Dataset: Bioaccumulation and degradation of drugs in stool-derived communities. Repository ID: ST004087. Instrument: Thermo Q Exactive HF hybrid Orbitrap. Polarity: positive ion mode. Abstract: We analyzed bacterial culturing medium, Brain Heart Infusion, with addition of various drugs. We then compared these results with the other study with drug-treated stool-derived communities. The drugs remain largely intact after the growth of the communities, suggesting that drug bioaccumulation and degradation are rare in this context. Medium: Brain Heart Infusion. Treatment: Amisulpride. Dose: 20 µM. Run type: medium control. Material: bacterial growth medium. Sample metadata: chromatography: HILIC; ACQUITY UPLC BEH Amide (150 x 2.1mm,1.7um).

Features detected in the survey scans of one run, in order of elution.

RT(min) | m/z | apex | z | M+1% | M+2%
0.34 | 72.0813 | 4.0e6 | - | - | -
0.34 | 464.7230 | 2.6e6 | 1 | 15 | 20
0.34 | 115.1232 | 2.5e6 | - | - | -
0.34 | 140.9619 | 2.4e6 | 1 | 8 | 92
0.34 | 238.2279 | 2.3e6 | - | - | -
0.34 | 233.9150 | 1.9e6 | - | - | -
0.34 | 111.9686 | 1.8e6 | - | - | -
0.34 | 88.0761 | 1.4e6 | - | - | -
0.34 | 286.8917 | 1.3e6 | - | - | -
0.34 | 366.7984 | 1.3e6 | - | - | -
0.34 | 137.1075 | 1.2e6 | - | - | -
0.34 | 313.1438 | 1.1e6 | - | - | -
0.34 | 100.9324 | 1.1e6 | - | - | -
0.34 | 291.8847 | 1.0e6 | - | - | -
0.34 | 129.1024 | 1.0e6 | - | - | -
0.34 | 95.9738 | 9.9e5 | - | - | -
0.34 | 125.1075 | 9.4e5 | - | - | -
0.34 | 314.8498 | 8.4e5 | - | - | -
0.34 | 130.0977 | 8.1e5 | - | - | -
0.34 | 212.0742 | 7.2e5 | - | - | -
0.34 | 462.7274 | 6.2e5 | - | - | -
0.34 | 99.0109 | 6.1e5 | - | - | -
0.34 | 119.0898 | 6.0e5 | - | - | -
0.34 | 147.9775 | 5.9e5 | - | - | -
0.34 | 118.1229 | 5.7e5 | - | - | -
0.34 | 114.9565 | 5.1e5 | - | - | -
0.34 | 147.0129 | 4.8e5 | - | - | -
0.34 | 114.9645 | 4.8e5 | - | - | -
0.34 | 112.9561 | 4.5e5 | - | - | -
0.34 | 368.7938 | 4.1e5 | - | - | -
0.34 | 163.9906 | 4.1e5 | - | - | -
0.34 | 338.8036 | 3.8e5 | - | - | -
0.34 | 112.9670 | 3.8e5 | - | - | -
0.34 | 285.8937 | 3.6e6 | - | - | -
0.34 | 118.0654 | 3.0e6 | - | - | -
0.34 | 336.8028 | 2.4e6 | - | - | -
0.34 | 181.9884 | 2.2e6 | - | - | -
0.34 | 303.9043 | 1.7e6 | - | - | -
0.34 | 405.8244 | 1.6e6 | - | - | -
0.34 | 180.1595 | 1.4e6 | - | - | -
0.34 | 364.7977 | 1.3e6 | - | - | -
0.34 | 72.9376 | 1.3e6 | - | - | -
0.34 | 145.9793 | 1.2e6 | - | - | -
0.34 | 407.8248 | 1.1e6 | - | - | -
0.34 | 128.9509 | 1.1e6 | - | - | -
0.34 | 107.0706 | 9.6e5 | - | - | -
0.34 | 116.9722 | 9.4e5 | - | - | -
0.34 | 130.9666 | 7.1e5 | - | - | -
0.34 | 98.9618 | 6.5e5 | - | - | -
0.34 | 107.5176 | 6.2e5 | - | - | -
0.34 | 377.8295 | 6.2e5 | - | - | -
0.34 | 96.9616 | 5.6e5 | - | - | -
0.34 | 437.8142 | 5.6e5 | - | - | -
0.34 | 360.8203 | 5.1e5 | - | - | -
0.34 | 304.9028 | 4.6e5 | - | - | -
0.34 | 210.0584 | 4.6e5 | - | - | -
0.34 | 309.8954 | 4.2e5 | - | - | -
0.34 | 70.0657 | 4.2e5 | - | - | -
0.34 | 160.9696 | 4.0e5 | - | - | -
0.34 | 118.9676 | 3.8e5 | - | - | -
0.34 | 384.8082 | 3.4e5 | - | - | -
0.35 | 326.9203 | 2.7e6 | - | - | -
0.35 | 357.8235 | 9.8e5 | - | - | -
0.35 | 142.9912 | 9.7e5 | - | - | -
0.35 | 177.9798 | 5.8e5 | - | - | -
0.35 | 160.9645 | 3.6e5 | - | - | -
0.36 | 86.0969 | 4.1e6 | - | - | -
0.36 | 124.0871 | 3.2e6 | - | - | -
0.36 | 90.0554 | 2.3e6 | - | - | -
0.36 | 692.3460 | 1.6e6 | 1 | 43 | 52
0.36 | 188.9787 | 1.1e6 | - | - | -
0.36 | 332.9111 | 1.0e6 | - | - | -
0.36 | 327.9185 | 9.4e5 | - | - | -
0.36 | 708.5119 | 8.3e5 | - | - | -
0.36 | 433.8194 | 7.7e5 | - | - | -
0.36 | 137.0001 | 6.8e5 | - | - | -
0.36 | 228.0075 | 6.3e5 | - | - | -
0.36 | 207.1242 | 4.7e5 | - | - | -
0.36 | 313.9288 | 4.3e5 | - | - | -
0.36 | 400.8455 | 4.3e5 | - | - | -
0.36 | 137.9878 | 4.1e5 | - | - | -
0.36 | 503.7537 | 3.8e5 | - | - | -
0.36 | 166.0976 | 1.6e6 | 1 | 12 | -
0.36 | 169.9774 | 1.2e6 | - | - | -
0.36 | 536.1656 | 1.1e6 | 1 | 50 | -
0.36 | 680.4806 | 1.1e6 | 1 | 48 | -
0.36 | 663.4537 | 7.8e5 | - | - | -
0.36 | 355.8763 | 6.1e5 | - | - | -
0.36 | 202.1228 | 5.9e5 | - | - | -
0.36 | 65.4877 | 3.7e5 | - | - | -
0.36 | 391.2845 | 3.6e5 | - | - | -
0.36 | 654.3321 | 3.6e5 | - | - | -
0.36 | 218.1540 | 3.4e5 | - | - | -
0.36 | 628.5511 | 3.4e5 | - | - | -
0.37 | 119.0858 | 1.1e6 | - | - | -
0.37 | 475.3107 | 8.4e5 | - | - | -
0.37 | 129.9588 | 8.2e5 | - | - | -
0.37 | 279.1591 | 6.0e5 | - | - | -
0.37 | 89.0601 | 4.9e5 | - | - | -
0.37 | 125.9724 | 4.6e5 | - | - | -
0.37 | 152.9950 | 4.0e5 | - | - | -
0.38 | 200.9959 | 3.3e6 | - | - | -
0.38 | 614.4639 | 2.6e6 | - | - | -
0.38 | 605.3922 | 1.8e6 | 1 | 44 | -
0.38 | 125.0711 | 1.8e6 | - | - | -
0.38 | 488.1940 | 1.7e6 | - | - | -
0.38 | 477.3647 | 9.7e5 | - | - | -
0.38 | 96.3100 | 6.0e5 | - | - | -
0.38 | 96.3120 | 4.1e5 | - | - | -
0.38 | 374.2540 | 3.8e5 | - | - | -
0.38 | 325.2010 | 3.5e5 | - | - | -
0.38 | 537.5350 | 3.5e5 | - | - | -
0.38 | 351.2354 | 4.6e6 | 1 | 24 | -
0.38 | 87.0445 | 2.1e6 | - | - | -
0.38 | 205.1436 | 1.7e6 | - | - | -
0.38 | 358.2014 | 1.6e6 | - | - | -
0.38 | 182.9777 | 8.8e5 | - | - | -
0.38 | 207.1380 | 8.8e5 | - | - | -
0.38 | 367.2306 | 8.6e5 | - | - | -
0.38 | 586.4325 | 8.4e5 | - | - | -
0.38 | 171.1493 | 7.1e5 | - | - | -
0.38 | 602.4274 | 5.7e5 | - | - | -
0.38 | 399.2242 | 4.9e5 | - | - | -
0.38 | 230.1751 | 4.5e5 | - | - | -
0.38 | 585.4014 | 3.9e5 | - | - | -
0.39 | 179.1544 | 2.4e6 | - | - | -
0.39 | 338.3418 | 2.2e6 | 1 | 28 | -
0.39 | 213.1388 | 2.0e6 | - | - | -
0.39 | 220.1698 | 9.9e5 | - | - | -
0.39 | 239.1279 | 8.7e5 | - | - | -
0.39 | 163.0755 | 7.2e5 | - | - | -
0.39 | 384.3474 | 6.2e5 | - | - | -
0.39 | 380.3372 | 6.2e5 | - | - | -
0.39 | 188.1283 | 6.1e5 | - | - | -
0.39 | 304.2021 | 5.9e5 | - | - | -
0.39 | 165.0911 | 5.5e5 | - | - | -
0.39 | 158.1541 | 4.9e5 | - | - | -
0.39 | 393.2200 | 4.5e5 | - | - | -
0.39 | 336.3110 | 4.4e5 | - | - | -
0.39 | 220.1333 | 3.7e5 | - | - | -
0.40 | 459.2407 | 4.6e6 | 1 | 27 | -
0.40 | 559.1655 | 3.3e6 | 1 | 31 | 16
0.40 | 600.1923 | 3.0e6 | 1 | 35 | 32
0.40 | 130.0500 | 2.4e6 | - | - | -
0.40 | 359.3158 | 1.9e6 | - | - | -
0.40 | 248.1478 | 1.5e6 | - | - | -
0.40 | 592.3899 | 1.4e6 | - | - | -
0.40 | 454.2618 | 1.4e6 | - | - | -
0.40 | 500.2673 | 1.3e6 | - | - | -
0.40 | 217.1072 | 1.2e6 | - | - | -
0.40 | 178.1227 | 9.0e5 | - | - | -
0.40 | 381.2979 | 7.3e5 | - | - | -
0.40 | 165.1388 | 6.4e5 | - | - | -
0.40 | 421.2513 | 4.8e5 | - | - | -
0.40 | 131.9300 | 4.6e5 | - | - | -
0.40 | 211.0867 | 4.8e6 | 1 | 15 | -
0.40 | 331.2846 | 4.5e6 | 1 | 18 | -
0.40 | 172.9565 | 3.8e6 | - | - | -
0.40 | 572.1609 | 3.3e6 | 1 | 28 | 29
0.40 | 531.1343 | 3.3e6 | 1 | 27 | -
0.40 | 234.1323 | 2.3e6 | - | - | -
0.40 | 426.2304 | 1.7e6 | - | - | -
0.40 | 250.1648 | 1.6e6 | - | - | -
0.40 | 135.0918 | 1.5e6 | - | - | -
0.40 | 369.2461 | 1.4e6 | - | - | -
0.40 | 472.2361 | 1.4e6 | - | - | -
0.40 | 174.9534 | 1.2e6 | - | - | -
0.40 | 188.0006 | 9.7e5 | - | - | -
0.40 | 175.1191 | 9.3e5 | - | - | -
0.40 | 151.1230 | 9.2e5 | - | - | -
0.40 | 313.2739 | 8.9e5 | - | - | -
0.40 | 147.1129 | 8.6e5 | - | - | -
0.40 | 64.0163 | 8.5e5 | - | - | -
0.40 | 376.3423 | 7.1e5 | - | - | -
0.40 | 199.9754 | 7.0e5 | - | - | -
0.40 | 341.9240 | 6.0e5 | - | - | -
0.41 | 327.2532 | 4.8e6 | - | - | -
0.41 | 222.1853 | 3.7e6 | - | - | -
0.41 | 395.1751 | 3.5e6 | - | - | -
0.41 | 355.2844 | 3.5e6 | - | - | -
0.41 | 345.2638 | 3.1e6 | - | - | -
0.41 | 373.2951 | 2.8e6 | - | - | -
0.41 | 395.2771 | 2.6e6 | - | - | -
0.41 | 453.1677 | 2.2e6 | - | - | -
0.41 | 207.0864 | 1.8e6 | - | - | -
0.41 | 348.3111 | 1.4e6 | - | - | -
0.41 | 226.0121 | 1.3e6 | - | - | -
0.41 | 224.1129 | 1.2e6 | - | - | -
0.41 | 150.0915 | 7.9e5 | - | - | -
0.41 | 306.2175 | 7.5e5 | - | - | -
0.41 | 401.2404 | 7.4e5 | - | - | -
0.42 | 149.1174 | 3.5e6 | - | - | -
0.42 | 119.0858 | 3.3e6 | - | - | -
0.42 | 224.0118 | 2.2e6 | - | - | -
0.42 | 311.1855 | 2.1e6 | - | - | -
0.42 | 223.9885 | 2.1e6 | - | - | -
0.42 | 73.0653 | 1.8e6 | - | - | -
0.42 | 341.1168 | 1.4e6 | - | - | -
0.42 | 146.0601 | 1.4e6 | - | - | -
0.42 | 228.1960 | 1.3e6 | - | - | -
